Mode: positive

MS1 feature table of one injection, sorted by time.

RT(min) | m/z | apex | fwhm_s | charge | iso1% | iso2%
16.34 | 493.452 | 9.2e1 | 4 | - | - | -
16.34 | 499.410 | 8.4e1 | 8 | - | - | -
16.34 | 969.692 | 7.8e1 | 4 | - | - | -
16.34 | 448.392 | 7.2e1 | 6 | - | - | -
16.34 | 467.418 | 7.0e1 | 6 | - | - | -
16.34 | 661.533 | 5.2e1 | 4 | - | - | -
16.34 | 556.590 | 3.7e1 | 4 | - | - | -
16.35 | 567.562 | 1.0e2 | 4 | - | - | -
16.35 | 579.566 | 9.7e1 | 10 | - | - | -
16.35 | 685.565 | 8.0e1 | 4 | - | - | -
16.35 | 714.596 | 7.3e1 | 3 | - | - | -
16.35 | 469.373 | 7.2e1 | 5 | - | - | -
16.35 | 486.401 | 6.7e1 | 6 | - | - | -
16.35 | 472.377 | 4.6e1 | 5 | - | - | -
16.35 | 760.596 | 3.4e1 | 8 | - | - | -
16.35 | 327.253 | 3.0e1 | 4 | - | - | -
16.35 | 461.383 | 8.4e1 | 7 | - | - | -
16.35 | 575.533 | 8.2e1 | 9 | - | - | -
16.35 | 700.589 | 7.3e1 | 4 | - | - | -
16.35 | 554.453 | 5.6e1 | 6 | - | - | -
16.35 | 666.702 | 3.7e1 | 10 | - | - | -
16.35 | 403.303 | 3.4e1 | 5 | - | - | -
16.36 | 702.555 | 1.1e2 | 17 | - | - | -
16.36 | 588.550 | 1.1e2 | 15 | - | - | -
16.36 | 523.491 | 1.0e2 | 5 | - | - | -
16.36 | 527.441 | 9.9e1 | 6 | - | - | -
16.36 | 537.507 | 9.8e1 | 4 | - | - | -
16.36 | 533.483 | 9.4e1 | 8 | - | - | -
16.36 | 408.368 | 8.5e1 | 5 | - | - | -
16.36 | 453.412 | 8.4e1 | 13 | - | - | -
16.36 | 964.727 | 6.8e1 | 6 | - | - | -
16.36 | 426.401 | 6.7e1 | 18 | - | - | -
16.36 | 515.434 | 6.5e1 | 5 | - | - | -
16.36 | 674.526 | 5.8e1 | 5 | - | - | -
16.36 | 660.507 | 5.3e1 | 5 | - | - | -
16.36 | 352.305 | 5.2e1 | 4 | - | - | -
16.36 | 934.717 | 4.9e1 | 8 | - | - | -
16.36 | 704.558 | 4.1e1 | 4 | - | - | -
16.36 | 970.706 | 3.5e1 | 3 | - | - | -
16.37 | 571.470 | 1.2e2 | 9 | - | - | -
